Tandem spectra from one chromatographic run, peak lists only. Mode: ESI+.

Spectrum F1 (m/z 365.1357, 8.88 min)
203.060 / 422
226.954 / 318
248.011 / 237
301.975 / 44
322.227 / 355
350.168 / 44
363.192 / 296
363.283 / 407
365.135 / 999

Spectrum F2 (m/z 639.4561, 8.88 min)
100.080 / 517
137.134 / 576
215.141 / 584
233.169 / 999
244.166 / 821
302.200 / 618
331.225 / 601
331.728 / 500
351.222 / 610
354.939 / 652
381.469 / 593
389.251 / 677
493.349 / 703
546.629 / 517

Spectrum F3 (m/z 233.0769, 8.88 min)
109.079 / 546
165.820 / 55
190.907 / 416
192.995 / 176
233.075 / 999

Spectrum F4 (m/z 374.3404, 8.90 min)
80.946 / 278
125.031 / 383
150.086 / 376
176.989 / 421
211.208 / 421
233.032 / 368
280.837 / 330
306.891 / 473
327.818 / 270
329.837 / 376
351.828 / 338
353.823 / 376
372.232 / 376
374.341 / 999

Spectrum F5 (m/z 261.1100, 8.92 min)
80.944 / 579
90.970 / 464
123.078 / 403
177.879 / 377
184.094 / 999
220.868 / 386
261.111 / 771

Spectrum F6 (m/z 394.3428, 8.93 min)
127.080 / 210
148.118 / 152
151.009 / 195
151.094 / 179
168.047 / 170
195.070 / 164
207.215 / 142
252.158 / 195
322.256 / 306
323.263 / 244
335.799 / 176
349.235 / 161
360.723 / 158
394.346 / 999

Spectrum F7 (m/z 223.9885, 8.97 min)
115.965 / 276
132.965 / 289
137.969 / 264
140.951 / 295
140.991 / 302
141.932 / 427
155.976 / 999
156.979 / 415
161.967 / 251
165.089 / 308
177.967 / 302
179.988 / 308
200.973 / 905
202.967 / 452

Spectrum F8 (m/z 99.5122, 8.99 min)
76.938 / 416
88.009 / 491
97.010 / 999
98.007 / 599

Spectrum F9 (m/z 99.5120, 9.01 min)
88.005 / 999
97.010 / 923
99.512 / 954

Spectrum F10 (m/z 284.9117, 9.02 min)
126.970 / 568
172.031 / 577
210.926 / 482
213.893 / 422
215.889 / 525
222.061 / 456
228.037 / 508
238.873 / 560
243.105 / 456
259.904 / 456
261.894 / 766
267.188 / 474
279.903 / 999
281.902 / 646

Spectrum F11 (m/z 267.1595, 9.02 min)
98.915 / 248
129.992 / 431
170.094 / 379
210.020 / 150
210.043 / 242
210.170 / 111
231.070 / 294
267.156 / 999

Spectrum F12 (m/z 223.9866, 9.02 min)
82.945 / 420
114.955 / 311
140.997 / 520
143.960 / 504
153.955 / 361
155.980 / 353
156.980 / 411
159.944 / 487
161.969 / 697
177.972 / 260
184.894 / 353
184.986 / 999
186.878 / 260
200.974 / 579

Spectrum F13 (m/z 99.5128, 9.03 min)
80.113 / 959
87.999 / 683
97.012 / 999
97.096 / 171
98.006 / 828

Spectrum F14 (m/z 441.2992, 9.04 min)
91.892 / 158
162.904 / 183
175.991 / 171
181.102 / 164
184.891 / 164
255.046 / 161
269.879 / 158
282.880 / 215
310.839 / 158
390.210 / 155
397.025 / 171
403.077 / 155
439.240 / 158
441.302 / 999

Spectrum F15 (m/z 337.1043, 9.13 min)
128.106 / 262
151.009 / 195
156.864 / 107
162.912 / 178
164.874 / 262
169.046 / 191
184.173 / 218
212.867 / 160
244.934 / 129
319.201 / 98
335.228 / 204
337.105 / 999

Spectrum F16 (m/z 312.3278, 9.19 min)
82.942 / 166
109.099 / 216
153.090 / 129
186.837 / 198
193.794 / 28
242.845 / 175
261.110 / 138
312.324 / 999

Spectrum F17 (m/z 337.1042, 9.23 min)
98.096 / 204
167.927 / 269
168.037 / 257
175.088 / 188
184.883 / 139
190.900 / 232
201.096 / 130
237.080 / 159
253.907 / 277
315.049 / 216
320.197 / 204
335.203 / 241
335.297 / 171
337.105 / 999

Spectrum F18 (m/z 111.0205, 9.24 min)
74.938 / 478
87.973 / 87
88.010 / 449
96.010 / 463
97.010 / 999
97.956 / 376
100.008 / 507
105.890 / 159
106.014 / 927
108.857 / 232
108.923 / 145
109.021 / 340
111.022 / 521

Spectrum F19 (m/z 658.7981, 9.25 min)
76.074 / 557
195.803 / 564
233.174 / 500
244.165 / 999
247.824 / 507
258.288 / 528
259.853 / 507
267.845 / 500
305.875 / 528
306.203 / 521
395.272 / 571
505.332 / 599
571.903 / 514
656.490 / 535

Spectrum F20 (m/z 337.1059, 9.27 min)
80.948 / 235
162.914 / 253
168.034 / 199
172.010 / 230
200.854 / 226
203.103 / 145
277.148 / 167
285.151 / 190
319.336 / 294
321.314 / 217
335.140 / 163
335.188 / 181
335.264 / 199
337.104 / 999

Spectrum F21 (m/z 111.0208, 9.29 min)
87.004 / 401
88.003 / 373
89.000 / 335
95.926 / 82
97.010 / 313
98.011 / 236
98.961 / 346
99.945 / 225
100.014 / 999
100.964 / 115
101.087 / 159
102.985 / 143
106.009 / 335
111.019 / 318

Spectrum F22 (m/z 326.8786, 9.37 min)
90.989 / 450
158.964 / 999
159.130 / 557
192.874 / 540
234.902 / 491
237.950 / 549
240.882 / 475
243.912 / 410
253.901 / 761
258.873 / 500
263.083 / 418
263.890 / 434
279.909 / 802
306.059 / 516

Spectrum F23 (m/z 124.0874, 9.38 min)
122.977 / 40
123.091 / 70
123.122 / 44
123.963 / 122
124.038 / 63
124.087 / 999
124.129 / 39

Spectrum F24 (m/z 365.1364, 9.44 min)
90.974 / 165
131.144 / 192
184.889 / 623
190.897 / 431
202.905 / 532
221.140 / 623
226.956 / 522
250.872 / 211
252.885 / 422
298.858 / 367
314.777 / 55
324.809 / 467
336.886 / 422
365.135 / 999

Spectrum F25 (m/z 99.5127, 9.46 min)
90.508 / 999

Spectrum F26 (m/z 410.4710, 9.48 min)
119.992 / 109
140.065 / 161
158.952 / 177
226.948 / 114
239.978 / 101
243.935 / 131
245.040 / 101
285.715 / 152
288.920 / 109
294.894 / 185
340.798 / 114
353.824 / 133
389.781 / 180
410.472 / 999

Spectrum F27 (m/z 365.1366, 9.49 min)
90.976 / 422
158.960 / 405
171.966 / 370
184.888 / 431
185.882 / 448
196.866 / 973
198.861 / 388
199.931 / 500
210.888 / 534
296.872 / 594
298.864 / 448
320.912 / 439
363.211 / 439
365.138 / 999

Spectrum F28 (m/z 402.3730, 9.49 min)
150.089 / 180
233.069 / 152
233.916 / 139
235.891 / 139
244.866 / 132
265.880 / 132
266.808 / 135
276.823 / 135
283.274 / 173
341.771 / 139
345.090 / 149
354.812 / 271
398.289 / 156
402.372 / 999

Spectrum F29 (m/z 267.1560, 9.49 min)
132.985 / 743
207.169 / 250
211.029 / 291
238.131 / 214
267.157 / 999

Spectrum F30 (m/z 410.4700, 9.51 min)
183.049 / 166
184.891 / 143
186.889 / 190
230.895 / 134
235.101 / 175
240.885 / 123
242.916 / 175
244.107 / 96
286.267 / 137
291.134 / 129
357.257 / 231
363.306 / 117
389.785 / 137
410.472 / 999

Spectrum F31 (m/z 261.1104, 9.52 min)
136.054 / 640
176.973 / 420
186.976 / 336
218.129 / 343
237.895 / 564
259.282 / 145
261.109 / 999

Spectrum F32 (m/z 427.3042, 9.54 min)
90.976 / 999
142.095 / 539
190.024 / 328
190.902 / 617
203.905 / 406
226.942 / 414
258.825 / 515
357.114 / 390
362.935 / 445
363.814 / 343
371.161 / 421
425.261 / 336
425.291 / 367
427.309 / 819

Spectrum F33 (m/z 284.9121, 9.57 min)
192.877 / 495
212.885 / 441
215.888 / 540
216.919 / 936
217.906 / 513
233.900 / 999
239.892 / 558
243.890 / 441
245.102 / 540
258.873 / 396
261.892 / 504
263.900 / 432
269.849 / 558
279.912 / 765

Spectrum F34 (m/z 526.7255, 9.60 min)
88.100 / 384
97.039 / 433
132.992 / 398
138.982 / 328
162.910 / 517
173.151 / 342
185.889 / 496
190.906 / 999
208.911 / 321
242.903 / 321
267.093 / 321
387.194 / 335
461.265 / 363
480.740 / 356

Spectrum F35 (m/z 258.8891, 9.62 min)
90.977 / 999
126.118 / 345
132.987 / 266
162.101 / 356
184.097 / 239
207.025 / 345
210.097 / 112
218.111 / 170
235.900 / 175
237.983 / 202
242.154 / 239
253.910 / 372
254.906 / 234
257.103 / 399

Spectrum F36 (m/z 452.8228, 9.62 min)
105.045 / 999
133.086 / 860
189.014 / 845
216.930 / 738
226.949 / 799
267.135 / 845
283.064 / 860
284.818 / 645
312.274 / 645
390.782 / 630
390.939 / 907
398.892 / 553
407.348 / 630
420.262 / 768

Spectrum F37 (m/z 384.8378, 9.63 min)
143.983 / 835
145.099 / 999
190.908 / 884
200.865 / 655
249.912 / 458
250.878 / 377
317.902 / 786
339.657 / 98
364.159 / 589
367.223 / 524
370.193 / 803
383.285 / 803

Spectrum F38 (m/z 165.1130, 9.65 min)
124.088 / 852
134.959 / 688
165.115 / 999

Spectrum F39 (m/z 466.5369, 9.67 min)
135.119 / 272
165.170 / 183
190.902 / 183
191.067 / 179
253.876 / 172
354.827 / 208
400.815 / 175
401.816 / 183
418.244 / 226
424.749 / 190
429.252 / 222
429.289 / 172
453.342 / 308
466.532 / 999

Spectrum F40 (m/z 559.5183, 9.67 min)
111.056 / 290
185.890 / 301
226.955 / 380
287.836 / 346
289.106 / 307
326.887 / 301
334.824 / 340
354.902 / 307
431.780 / 324
493.893 / 318
512.745 / 380
515.616 / 301
546.798 / 335
559.516 / 999

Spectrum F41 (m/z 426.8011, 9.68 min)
90.977 / 999
117.088 / 391
140.072 / 427
155.069 / 376
189.006 / 384
218.926 / 333
231.100 / 333
232.920 / 348
244.849 / 340
293.803 / 405
312.835 / 369
320.869 / 376
411.280 / 413
425.289 / 543

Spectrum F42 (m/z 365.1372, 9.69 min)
123.043 / 471
151.014 / 512
158.964 / 446
184.894 / 561
198.861 / 363
226.952 / 801
231.049 / 355
243.053 / 438
252.872 / 388
298.868 / 454
324.147 / 380
324.193 / 545
363.269 / 396
365.135 / 999

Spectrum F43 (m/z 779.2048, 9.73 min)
101.070 / 709
171.146 / 662
195.148 / 767
216.923 / 674
226.952 / 743
296.868 / 674
313.146 / 651
320.877 / 779
355.065 / 790
359.723 / 732
373.098 / 825
446.124 / 720
698.368 / 999
779.206 / 779

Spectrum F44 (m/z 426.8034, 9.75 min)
90.975 / 768
111.115 / 753
159.110 / 645
184.890 / 953
190.905 / 599
191.901 / 599
202.902 / 768
258.885 / 630
259.135 / 860
260.969 / 661
310.839 / 999
360.882 / 799
381.866 / 983
425.280 / 615

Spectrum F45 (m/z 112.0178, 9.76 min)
88.005 / 999
97.010 / 662
101.006 / 920
109.021 / 741
110.013 / 595

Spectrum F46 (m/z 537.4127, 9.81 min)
80.944 / 248
90.980 / 259
95.085 / 305
107.971 / 285
241.926 / 295
283.184 / 274
283.275 / 305
301.082 / 259
334.984 / 280
366.896 / 259
444.710 / 368
466.790 / 254
517.342 / 310
537.413 / 999

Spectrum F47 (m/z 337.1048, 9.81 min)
132.985 / 110
155.034 / 257
163.023 / 194
168.031 / 177
188.867 / 25
218.872 / 211
226.951 / 308
251.124 / 215
263.077 / 181
279.127 / 156
298.885 / 211
299.187 / 181
335.228 / 110
337.105 / 999

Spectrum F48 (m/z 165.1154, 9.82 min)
108.064 / 999
112.964 / 368
124.088 / 683
149.099 / 789

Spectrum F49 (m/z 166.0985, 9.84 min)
96.920 / 213
124.090 / 522
125.083 / 528
126.885 / 97
132.958 / 464
148.084 / 258
166.096 / 999

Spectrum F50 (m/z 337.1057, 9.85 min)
111.081 / 262
132.987 / 272
192.102 / 172
200.948 / 272
235.213 / 217
238.868 / 278
268.861 / 131
296.207 / 282
303.304 / 328
308.914 / 172
319.189 / 172
335.184 / 146
335.221 / 212
337.103 / 999

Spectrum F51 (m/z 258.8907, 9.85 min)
90.979 / 999
90.993 / 438
103.921 / 315
108.987 / 326
143.100 / 315
180.928 / 326
184.899 / 171
200.862 / 182
209.905 / 160
234.933 / 96
252.916 / 198
257.104 / 214

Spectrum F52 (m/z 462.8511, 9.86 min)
80.949 / 462
85.101 / 469
90.978 / 469
98.986 / 303
158.964 / 469
195.120 / 331
196.987 / 358
216.924 / 338
226.953 / 999
227.953 / 344
244.841 / 351
256.960 / 351
328.928 / 386
330.863 / 489

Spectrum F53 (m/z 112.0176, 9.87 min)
99.914 / 424
100.011 / 318
106.019 / 923
109.018 / 938
110.016 / 999

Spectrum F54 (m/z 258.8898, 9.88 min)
90.975 / 999
105.131 / 91
122.926 / 282
147.017 / 126
149.083 / 252
194.862 / 242
206.037 / 96
257.142 / 298

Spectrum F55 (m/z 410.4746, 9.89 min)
171.115 / 308
191.895 / 86
218.931 / 197
223.045 / 257
226.958 / 222
240.906 / 187
294.144 / 161
297.032 / 262
297.114 / 217
323.260 / 303
340.065 / 187
342.853 / 247
396.067 / 101
410.470 / 999

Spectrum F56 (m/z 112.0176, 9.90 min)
97.008 / 738
98.007 / 630
99.005 / 630
107.016 / 999
109.019 / 844
109.112 / 785
110.015 / 701

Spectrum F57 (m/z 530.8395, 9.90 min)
89.060 / 373
90.974 / 573
159.113 / 420
159.964 / 440
175.030 / 366
226.954 / 999
227.953 / 373
246.068 / 386
284.805 / 326
314.759 / 413
344.773 / 306
391.868 / 313
394.884 / 326
524.847 / 506

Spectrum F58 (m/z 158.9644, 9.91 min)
90.976 / 999
112.949 / 139
117.958 / 62
133.973 / 186
141.000 / 152
141.088 / 133
156.080 / 161
158.965 / 99

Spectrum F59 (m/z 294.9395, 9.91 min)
80.948 / 542
90.977 / 597
158.969 / 899
159.971 / 353
162.025 / 288
165.165 / 253
198.105 / 214
221.149 / 224
226.953 / 999
227.954 / 298
229.004 / 149
237.184 / 249
244.962 / 189
275.212 / 283

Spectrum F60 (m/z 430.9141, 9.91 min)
90.978 / 289
125.029 / 188
158.967 / 478
184.891 / 368
223.999 / 175
226.952 / 999
227.950 / 193
235.027 / 280
306.887 / 184
318.864 / 149
362.954 / 206
365.157 / 96
397.829 / 193
429.317 / 215

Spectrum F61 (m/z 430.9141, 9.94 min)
90.976 / 654
158.965 / 654
200.060 / 250
226.950 / 999
226.984 / 345
241.131 / 213
281.907 / 223
294.928 / 271
359.813 / 239
361.875 / 276
380.802 / 260
388.816 / 266
415.215 / 313
429.239 / 244

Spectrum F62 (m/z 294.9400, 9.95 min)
90.976 / 453
115.963 / 574
117.960 / 462
158.962 / 574
198.979 / 481
226.951 / 999
226.981 / 444
232.923 / 398
239.126 / 416
239.880 / 444
242.879 / 684
253.767 / 527
254.154 / 490
292.213 / 481

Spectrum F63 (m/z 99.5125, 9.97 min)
76.931 / 45
79.017 / 189
87.004 / 131
88.003 / 375
88.023 / 558
89.002 / 143
90.021 / 51
91.029 / 42
93.003 / 47
96.008 / 145
97.009 / 999
97.028 / 442
98.007 / 241

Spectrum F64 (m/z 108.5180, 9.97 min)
79.001 / 86
86.005 / 79
87.004 / 225
89.962 / 72
90.948 / 126
95.011 / 157
96.010 / 197
97.029 / 80
98.014 / 999
98.966 / 85
100.013 / 138
100.100 / 53
106.019 / 194
107.017 / 152

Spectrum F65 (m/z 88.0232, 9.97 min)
74.936 / 577
76.931 / 266
79.020 / 459
88.023 / 999

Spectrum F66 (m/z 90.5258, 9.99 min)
77.999 / 42
79.017 / 710
87.003 / 308
87.885 / 49
88.024 / 999
89.021 / 130

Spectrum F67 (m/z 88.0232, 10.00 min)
74.939 / 764
77.999 / 852
88.022 / 999

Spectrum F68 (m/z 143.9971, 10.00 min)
84.959 / 999
102.970 / 622
120.022 / 440
120.976 / 440
121.966 / 391
124.953 / 524
124.971 / 391
125.964 / 405
125.989 / 747
126.921 / 398
126.970 / 398
127.093 / 384
133.963 / 426
143.997 / 699

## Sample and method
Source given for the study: Homo sapiens
Mass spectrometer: maXis
Preparation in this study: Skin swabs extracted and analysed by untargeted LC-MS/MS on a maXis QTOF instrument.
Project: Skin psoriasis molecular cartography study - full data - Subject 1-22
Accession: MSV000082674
